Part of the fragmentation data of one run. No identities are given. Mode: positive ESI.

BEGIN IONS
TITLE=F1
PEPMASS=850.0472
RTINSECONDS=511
117.0523 234
184.0760 350
254.9714 215
452.9644 241
563.9625 317
806.0821 205
807.9945 999
809.0032 387
846.9698 272
850.0422 669
END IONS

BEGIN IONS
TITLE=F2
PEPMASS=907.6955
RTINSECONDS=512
179.0009 140
307.2108 261
433.2974 357
434.2980 182
475.3977 136
601.4874 999
602.4915 417
745.5854 122
746.5942 178
747.5933 120
END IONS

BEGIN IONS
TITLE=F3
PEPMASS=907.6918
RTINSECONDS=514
307.2056 240
433.3003 999
434.3038 361
601.4827 991
602.4826 296
603.4748 149
603.5005 167
745.5903 197
747.5783 184
889.6570 155
END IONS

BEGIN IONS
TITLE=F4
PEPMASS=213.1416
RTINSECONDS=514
102.0915 297
129.0471 245
171.9597 241
196.1283 283
197.1125 59
198.0662 245
213.1418 999
END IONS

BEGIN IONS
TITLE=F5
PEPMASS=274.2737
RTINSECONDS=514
273.1837 129
274.1756 89
274.2713 999
END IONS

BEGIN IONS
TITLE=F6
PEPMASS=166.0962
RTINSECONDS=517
124.0853 162
125.0760 108
166.0965 999
END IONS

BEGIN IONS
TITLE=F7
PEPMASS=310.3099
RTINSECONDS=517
127.1094 155
139.1474 195
179.1819 104
193.1275 110
268.3073 235
303.1936 76
310.3137 999
END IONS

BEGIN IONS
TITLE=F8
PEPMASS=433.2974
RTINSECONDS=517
164.9848 420
165.9838 200
178.9986 345
180.9821 185
194.9928 225
223.0178 154
229.0058 183
247.0236 181
281.1107 212
433.2964 999
END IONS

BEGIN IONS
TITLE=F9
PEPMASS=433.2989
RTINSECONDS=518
95.0922 83
164.9859 291
179.0017 361
194.9956 136
213.0011 113
229.0057 82
265.0740 130
281.1106 111
317.0921 80
433.3001 999
END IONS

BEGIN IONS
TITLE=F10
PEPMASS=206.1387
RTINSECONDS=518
102.0501 213
119.9406 115
165.0969 135
170.1139 121
178.9767 35
188.0675 242
188.1287 102
206.1410 999
END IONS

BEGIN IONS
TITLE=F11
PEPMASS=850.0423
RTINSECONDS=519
173.1187 155
184.0576 166
346.9562 151
357.7734 177
388.9777 153
428.9907 174
738.4811 194
807.9958 999
809.0070 209
850.0510 186
END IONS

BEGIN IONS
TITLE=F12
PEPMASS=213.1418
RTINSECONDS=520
83.0842 330
111.0351 240
153.1578 223
171.1998 236
213.1451 999
END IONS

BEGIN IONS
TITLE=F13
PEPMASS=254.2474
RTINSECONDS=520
184.2119 342
194.1927 240
229.9581 204
254.2436 999
END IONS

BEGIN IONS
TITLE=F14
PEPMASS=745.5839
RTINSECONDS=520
225.9826 307
238.9668 608
239.0015 256
268.2637 224
311.0770 282
327.0932 288
359.0296 213
411.1787 228
580.2681 216
745.5883 999
END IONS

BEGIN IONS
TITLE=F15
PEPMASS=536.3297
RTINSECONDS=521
253.0395 478
281.2997 207
282.2773 999
283.2761 190
299.3044 400
365.1641 413
421.2333 171
477.2899 268
478.2931 240
536.3227 220
END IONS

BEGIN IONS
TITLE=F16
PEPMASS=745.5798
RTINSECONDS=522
224.9846 372
238.9624 233
240.0082 338
240.9942 254
256.9788 354
309.0797 324
327.0674 246
509.2912 233
664.4674 410
745.5839 999
END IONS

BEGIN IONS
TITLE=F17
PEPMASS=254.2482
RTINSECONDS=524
129.0563 860
219.1198 999
END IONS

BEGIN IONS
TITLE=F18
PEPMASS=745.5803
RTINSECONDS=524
224.9866 175
240.9854 159
256.9798 372
324.0593 133
325.0844 215
509.2979 208
661.4657 184
677.4931 157
678.4825 170
745.5795 999
END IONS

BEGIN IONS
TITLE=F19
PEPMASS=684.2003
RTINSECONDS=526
207.0318 465
239.0897 527
281.0553 554
314.9952 386
341.0139 791
355.0624 409
429.0886 950
431.0919 597
597.9639 415
684.2098 999
END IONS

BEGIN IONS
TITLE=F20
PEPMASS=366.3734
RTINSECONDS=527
86.1013 165
100.0765 84
226.2168 105
265.2440 94
282.2735 78
324.3298 96
331.3362 75
349.3467 210
364.3604 86
366.3688 999
END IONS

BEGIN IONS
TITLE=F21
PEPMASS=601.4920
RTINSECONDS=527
164.9898 124
180.0015 98
183.9925 90
196.9736 99
213.0118 86
228.9990 186
249.0787 77
268.0879 77
281.1160 93
601.4889 999
END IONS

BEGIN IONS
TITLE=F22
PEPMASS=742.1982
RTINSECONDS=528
281.0518 472
299.0620 999
300.0689 273
355.0679 268
359.0324 403
415.0470 313
429.0921 271
430.0859 307
503.1081 996
504.1074 348
END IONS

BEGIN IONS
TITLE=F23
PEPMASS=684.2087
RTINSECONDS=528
221.0918 759
232.1552 283
285.0164 413
341.0185 448
355.0698 404
359.0309 286
361.0285 401
429.0881 621
681.4855 271
684.2139 999
END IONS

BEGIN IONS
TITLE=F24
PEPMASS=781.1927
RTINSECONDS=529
194.9924 140
282.0538 155
355.0733 152
360.0314 184
371.0974 237
372.1028 185
373.0954 195
693.9854 159
779.0367 218
781.1844 999
END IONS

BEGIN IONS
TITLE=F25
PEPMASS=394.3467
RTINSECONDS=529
134.0969 32
178.0873 29
300.0858 55
322.2638 31
322.3060 35
324.2644 26
349.3488 38
379.3686 29
392.2962 33
394.3461 999
END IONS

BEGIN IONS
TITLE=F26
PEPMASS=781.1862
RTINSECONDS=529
178.9656 132
225.0688 120
266.9985 204
283.0555 180
371.0920 130
373.1108 112
375.0623 118
521.9427 112
695.0082 109
781.1922 999
END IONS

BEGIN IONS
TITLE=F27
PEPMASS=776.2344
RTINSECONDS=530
297.0801 372
299.0591 374
356.0716 343
357.0686 335
371.0980 352
373.1150 295
693.9965 322
772.6754 999
773.6658 645
774.6800 413
END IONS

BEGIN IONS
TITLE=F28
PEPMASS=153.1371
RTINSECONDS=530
113.1077 280
126.0595 148
153.1380 999
END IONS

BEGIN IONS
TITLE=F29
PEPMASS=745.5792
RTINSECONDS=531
224.9903 725
225.9851 357
226.9834 355
239.0029 999
239.1042 330
252.9838 341
270.9942 490
309.0812 320
409.1681 490
745.5838 522
END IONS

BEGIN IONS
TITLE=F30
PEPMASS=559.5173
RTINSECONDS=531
134.9937 105
176.1199 157
214.0092 93
224.1013 102
283.0272 106
486.4380 92
516.9794 112
517.2732 75
556.5178 74
559.5121 999
END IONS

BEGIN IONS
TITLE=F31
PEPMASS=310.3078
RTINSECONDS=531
114.0889 519
135.1146 999
241.1781 180
268.2970 240
277.1786 479
END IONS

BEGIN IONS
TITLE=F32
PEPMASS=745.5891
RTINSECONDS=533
224.9872 999
242.9968 548
254.9947 767
323.0963 473
325.0799 416
327.0852 377
391.1859 407
411.1937 399
509.2955 403
677.4829 841
END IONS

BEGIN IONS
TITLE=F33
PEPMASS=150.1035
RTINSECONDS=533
149.0828 999
149.1124 431
150.0758 347
150.0998 352
150.1295 720
END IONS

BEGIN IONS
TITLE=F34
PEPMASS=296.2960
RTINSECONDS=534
111.1202 276
137.0846 229
145.0839 209
180.1588 206
237.2396 200
254.2825 357
275.0290 221
279.2224 200
294.2703 192
296.2950 999
END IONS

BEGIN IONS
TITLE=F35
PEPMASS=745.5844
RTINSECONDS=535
83.0942 186
224.9905 288
238.9761 246
239.0083 396
241.9843 334
256.9797 405
313.1994 169
493.2802 208
509.2973 210
745.5797 999
END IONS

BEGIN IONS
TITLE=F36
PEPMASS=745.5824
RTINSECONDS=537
117.0892 259
131.0684 355
224.9888 553
238.9980 740
254.9996 361
309.0703 297
323.1034 245
325.0851 265
411.1805 294
745.5866 999
END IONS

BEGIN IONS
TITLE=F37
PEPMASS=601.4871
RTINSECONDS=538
164.9892 193
179.0007 247
194.9976 264
195.9957 144
197.0104 126
213.0130 99
228.9991 129
250.0879 109
281.1108 129
601.4827 999
END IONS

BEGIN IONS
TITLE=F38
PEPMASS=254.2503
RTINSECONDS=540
97.0984 599
111.1154 999
153.0973 599
181.1534 453
213.2436 523
215.0965 515
218.2023 523
224.2135 576
237.1448 476
238.1859 753
END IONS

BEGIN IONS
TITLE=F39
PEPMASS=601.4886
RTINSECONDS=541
109.1039 124
178.9966 259
180.0013 362
180.9891 213
194.9985 250
195.9974 200
197.0104 149
210.9831 131
229.0035 175
601.4861 999
END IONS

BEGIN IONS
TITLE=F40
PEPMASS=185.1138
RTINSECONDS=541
97.0989 32
126.9792 186
172.9994 218
185.1167 999
END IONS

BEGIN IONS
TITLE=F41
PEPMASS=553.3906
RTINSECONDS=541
101.0732 234
313.1793 396
371.2218 231
398.3511 237
533.4909 174
550.6226 999
551.4108 210
551.5105 210
551.6315 630
553.3955 855
END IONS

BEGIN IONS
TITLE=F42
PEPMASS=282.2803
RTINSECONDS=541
83.0862 117
92.0607 136
97.0989 195
115.0771 115
139.1177 96
239.1618 151
240.2755 85
241.9641 87
247.2402 147
282.2816 999
END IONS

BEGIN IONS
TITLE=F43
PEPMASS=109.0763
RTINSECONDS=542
109.0784 999
109.2331 30
END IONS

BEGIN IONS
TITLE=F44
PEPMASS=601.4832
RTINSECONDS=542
163.1464 77
178.9983 531
194.9960 249
197.0107 107
205.0409 84
213.0090 126
214.9813 77
229.0047 141
282.1062 84
601.4866 999
END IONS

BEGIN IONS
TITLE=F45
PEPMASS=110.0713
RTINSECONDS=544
90.5075 288
99.5102 286
110.0708 999
END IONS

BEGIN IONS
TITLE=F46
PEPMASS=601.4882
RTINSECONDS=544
164.9848 227
179.0043 145
180.9815 149
194.9930 125
196.9724 200
197.0131 192
213.0137 100
214.9870 108
228.9984 126
601.4891 999
END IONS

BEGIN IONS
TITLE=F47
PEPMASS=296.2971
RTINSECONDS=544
81.0339 999
117.0694 548
142.1679 509
201.1546 725
209.1185 519
229.1584 656
251.1570 715
252.1471 803
END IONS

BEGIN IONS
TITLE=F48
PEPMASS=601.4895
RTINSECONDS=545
164.9835 128
179.0011 291
181.0069 89
194.9940 204
213.0036 152
214.0056 80
214.9962 123
249.0792 86
263.0979 83
601.4822 999
END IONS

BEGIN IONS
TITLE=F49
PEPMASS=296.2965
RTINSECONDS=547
125.1300 130
153.1605 21
180.0712 158
184.1038 126
205.1559 144
221.1238 80
238.2256 160
296.2975 999
END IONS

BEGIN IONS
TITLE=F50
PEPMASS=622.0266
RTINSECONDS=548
267.9367 61
292.9173 47
297.2726 44
393.9735 71
411.9839 48
457.9146 39
477.9759 41
540.0089 167
543.5380 39
622.0262 999
END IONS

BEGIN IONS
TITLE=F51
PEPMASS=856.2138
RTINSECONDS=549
266.9971 224
268.0037 212
300.0582 262
343.0172 322
357.0755 244
371.1061 217
446.1213 312
524.3073 187
852.2305 181
856.2052 999
END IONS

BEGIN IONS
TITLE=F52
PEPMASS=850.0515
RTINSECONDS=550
266.9933 158
281.0506 218
341.0164 163
342.0233 173
355.0650 396
359.0398 203
371.1037 428
429.0827 221
445.1178 257
807.9969 999
END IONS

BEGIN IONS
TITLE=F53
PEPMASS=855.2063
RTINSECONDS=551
221.0973 303
224.0860 252
355.0698 699
356.0718 447
372.0941 274
446.1278 207
505.1251 214
852.8489 246
853.6325 239
855.2084 999
END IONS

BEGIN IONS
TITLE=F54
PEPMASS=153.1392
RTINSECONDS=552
111.0739 100
153.1377 999
END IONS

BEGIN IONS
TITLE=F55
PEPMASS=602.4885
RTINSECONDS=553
179.0023 660
180.9888 291
181.9804 193
214.9875 273
229.0017 558
230.0005 209
250.0793 234
284.0891 193
435.2734 287
602.4803 999
END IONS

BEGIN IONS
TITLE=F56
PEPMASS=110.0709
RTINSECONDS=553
108.5150 388
110.0733 999
END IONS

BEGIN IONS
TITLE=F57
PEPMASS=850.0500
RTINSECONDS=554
211.2473 126
223.0665 141
252.9889 156
284.0497 155
319.9252 175
355.0637 140
675.9796 191
807.9995 999
809.0148 144
850.0379 271
END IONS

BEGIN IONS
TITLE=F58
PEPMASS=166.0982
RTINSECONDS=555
124.0648 235
124.0895 261
125.0827 424
141.0676 160
166.0955 999
END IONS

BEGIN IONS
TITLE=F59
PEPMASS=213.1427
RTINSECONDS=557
167.1222 100
172.9855 86
187.0734 44
197.1838 134
213.1402 999
END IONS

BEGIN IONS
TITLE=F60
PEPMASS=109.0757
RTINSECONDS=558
108.0795 124
108.9434 223
109.0753 999
109.1095 36
END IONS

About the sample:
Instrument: maXis
Method: C18 reverse phase, ESI positive, maXis
Run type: blank
Dataset: Children Saliva
Keywords: Saliva Childhood Caries Health
